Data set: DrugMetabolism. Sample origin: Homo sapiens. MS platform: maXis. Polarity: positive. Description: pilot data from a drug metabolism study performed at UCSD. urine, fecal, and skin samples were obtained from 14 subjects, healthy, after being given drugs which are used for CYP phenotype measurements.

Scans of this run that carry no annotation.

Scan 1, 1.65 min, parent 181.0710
{"msms": [[181.069, 100.0], [148.978, 5.7], [124.051, 22.6], [113.964, 4.8]]}

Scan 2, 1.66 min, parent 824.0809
{"msms": [[646.020, 4.8], [645.021, 28.5], [644.010, 100.0], [643.947, 5.9], [626.971, 4.9], [550.823, 3.4], [453.429, 3.8], [284.877, 4.0], [204.057, 6.7], [203.053, 61.0]]}

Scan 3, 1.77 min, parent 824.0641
{"msms": [[706.213, 2.4], [647.999, 2.9], [646.004, 4.5], [645.022, 12.7], [644.010, 100.0], [590.808, 3.1], [588.847, 3.3], [568.353, 2.6], [469.941, 2.4], [203.052, 49.4]]}

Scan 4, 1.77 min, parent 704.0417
{"msms": [[646.033, 15.9], [645.010, 21.4], [644.007, 100.0], [643.953, 28.5], [643.683, 14.6], [475.012, 6.8], [450.970, 10.8], [360.945, 6.8], [298.952, 9.8], [203.044, 11.5]]}

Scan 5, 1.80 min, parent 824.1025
{"msms": [[645.014, 11.6], [644.958, 3.0], [644.007, 100.0], [625.923, 2.9], [536.891, 3.1], [221.063, 2.8], [218.972, 4.9], [204.053, 8.1], [203.055, 29.6], [200.858, 2.7]]}

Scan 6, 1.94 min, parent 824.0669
{"msms": [[700.107, 7.0], [676.931, 9.5], [656.923, 5.5], [646.038, 5.7], [645.013, 30.2], [644.015, 100.0], [559.946, 5.7], [497.018, 5.2], [204.049, 5.4], [203.054, 59.8]]}

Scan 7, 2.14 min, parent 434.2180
{"msms": [[434.218, 100.0], [306.262, 2.9], [298.944, 3.4], [259.189, 11.4], [258.184, 55.3], [246.048, 3.1], [201.140, 3.4], [199.110, 4.6], [186.051, 3.4], [157.062, 3.1]]}

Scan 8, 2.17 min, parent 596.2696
{"msms": [[596.271, 100.0], [480.890, 9.2], [354.921, 10.6], [324.991, 10.8], [318.010, 10.3], [259.188, 20.6], [258.185, 41.9], [196.036, 10.3], [194.242, 9.2], [175.034, 11.1]]}

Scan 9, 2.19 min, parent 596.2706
{"msms": [[596.268, 100.0], [543.189, 16.6], [481.951, 11.1], [475.979, 8.0], [458.961, 8.3], [404.055, 9.0], [387.755, 12.1], [371.042, 11.1], [259.186, 11.1], [258.185, 29.8]]}

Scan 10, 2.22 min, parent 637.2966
{"msms": [[637.298, 100.0], [482.527, 2.3], [434.212, 8.0], [340.911, 3.0], [259.191, 6.8], [258.182, 32.0], [204.084, 2.5], [203.053, 2.1], [159.083, 2.1], [138.052, 2.4]]}

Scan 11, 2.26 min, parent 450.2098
{"msms": [[450.215, 100.0], [354.993, 5.5], [292.999, 5.1], [275.182, 11.1], [274.179, 54.8], [274.062, 7.1], [273.006, 9.5], [248.912, 5.5], [218.947, 6.3], [215.107, 6.8]]}

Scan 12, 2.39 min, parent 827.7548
{"msms": [[827.757, 100.0], [825.261, 21.3], [822.082, 28.3], [820.391, 18.2], [817.510, 16.3], [788.037, 19.0], [645.009, 17.4], [643.996, 51.5], [421.095, 15.5], [204.050, 15.5]]}

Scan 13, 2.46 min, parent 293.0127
{"msms": [[269.971, 62.5], [266.969, 52.5], [251.067, 100.0], [242.035, 67.5], [224.026, 75.0], [187.987, 62.5], [181.985, 70.0], [160.064, 72.5], [160.009, 62.5], [148.933, 77.5]]}

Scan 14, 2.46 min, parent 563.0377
{"msms": [[514.139, 8.3], [464.407, 9.5], [432.044, 9.0], [380.763, 8.1], [312.018, 9.0], [311.026, 13.0], [295.005, 13.2], [294.019, 33.0], [293.014, 100.0], [273.026, 10.3]]}

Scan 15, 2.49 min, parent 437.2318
{"msms": [[394.239, 100.0], [356.848, 37.6], [349.184, 30.3], [309.249, 39.5], [289.972, 34.9], [283.173, 34.0], [228.039, 33.0], [220.105, 58.7], [164.081, 36.7], [150.022, 38.5]]}

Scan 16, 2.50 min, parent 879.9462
{"msms": [[711.410, 15.2], [428.248, 18.7], [292.104, 61.5], [275.099, 23.3], [274.090, 100.0], [257.143, 13.9], [228.132, 16.0], [204.086, 37.0], [186.075, 43.3], [167.034, 22.0]]}

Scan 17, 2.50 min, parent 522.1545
{"msms": [[522.159, 100.0], [520.150, 12.4], [509.606, 14.2], [494.758, 8.3], [465.206, 19.0], [377.943, 8.5], [364.778, 8.5], [346.131, 42.9], [167.093, 8.7], [166.089, 9.9]]}

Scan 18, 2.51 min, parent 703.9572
{"msms": [[644.008, 100.0], [491.775, 18.0], [292.096, 20.2], [274.091, 76.2], [228.133, 21.1], [204.088, 52.8], [197.040, 19.1], [186.076, 31.0], [144.064, 15.3], [138.055, 24.0]]}

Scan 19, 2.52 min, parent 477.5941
{"msms": [[459.275, 88.0], [415.248, 78.0], [373.863, 92.0], [334.988, 74.0], [327.211, 100.0], [220.229, 76.0], [201.123, 80.0], [185.052, 70.0], [169.131, 82.0], [120.080, 68.0]]}

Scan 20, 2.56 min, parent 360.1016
{"msms": [[360.103, 100.0], [333.911, 8.1], [328.132, 12.2], [326.111, 9.2], [212.038, 15.5], [180.006, 8.5], [154.937, 7.9], [150.052, 8.3], [149.069, 20.8], [149.041, 11.8]]}

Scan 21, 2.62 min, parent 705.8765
{"msms": [[703.896, 26.6], [686.393, 13.0], [644.009, 100.0], [628.005, 15.0], [491.255, 13.3], [453.219, 15.0], [274.092, 12.1], [228.133, 21.5], [201.126, 15.0], [144.063, 15.5]]}

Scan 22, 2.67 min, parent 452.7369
{"msms": [[435.334, 26.4], [381.319, 27.1], [361.195, 43.9], [336.242, 30.3], [326.272, 36.8], [312.670, 34.8], [264.149, 32.3], [263.138, 100.0], [227.198, 25.8], [210.150, 32.9]]}

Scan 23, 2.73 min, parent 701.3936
{"msms": [[701.395, 81.7], [646.008, 7.7], [645.011, 7.4], [644.012, 100.0], [576.845, 4.4], [549.747, 4.3], [546.888, 4.5], [521.302, 4.5], [325.222, 4.5], [282.121, 4.2]]}

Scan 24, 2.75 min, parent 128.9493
{"msms": [[128.951, 100.0], [119.017, 20.1], [114.882, 10.1], [99.966, 5.5], [82.063, 10.4]]}

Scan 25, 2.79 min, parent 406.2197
{"msms": [[406.218, 100.0], [383.947, 7.0], [354.013, 8.2], [338.855, 8.0], [317.880, 7.2], [286.141, 6.8], [263.136, 8.0], [262.047, 7.8], [258.877, 6.7], [194.037, 7.8]]}

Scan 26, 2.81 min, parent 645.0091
{"msms": [[642.311, 79.6], [627.245, 97.9], [586.178, 93.8], [574.037, 85.7], [539.867, 73.5], [538.789, 81.6], [484.036, 77.5], [468.418, 100.0], [271.109, 77.5], [175.061, 79.6]]}

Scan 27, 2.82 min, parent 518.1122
{"msms": [[518.116, 100.0], [471.874, 8.4], [410.332, 7.4], [344.075, 10.8], [343.086, 9.8], [342.081, 41.5], [326.066, 25.5], [325.071, 17.9], [324.070, 56.5], [297.069, 9.5]]}

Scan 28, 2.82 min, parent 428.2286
{"msms": [[428.232, 100.0], [425.729, 11.9], [419.033, 8.6], [387.824, 10.8], [362.931, 12.1], [289.007, 11.9], [274.033, 10.5], [253.143, 31.3], [196.018, 8.6], [188.101, 8.9]]}

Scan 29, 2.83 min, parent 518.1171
{"msms": [[518.115, 100.0], [484.012, 9.4], [464.787, 8.8], [449.487, 8.1], [347.854, 8.1], [342.081, 44.8], [326.069, 29.0], [325.078, 21.0], [324.073, 46.9], [297.056, 11.0]]}

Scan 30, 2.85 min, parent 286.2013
{"msms": [[286.203, 100.0], [233.904, 2.7], [228.140, 3.3], [227.126, 15.1], [217.864, 2.8], [189.864, 3.3], [164.972, 3.0], [125.094, 4.1], [97.101, 2.3], [85.026, 14.1]]}
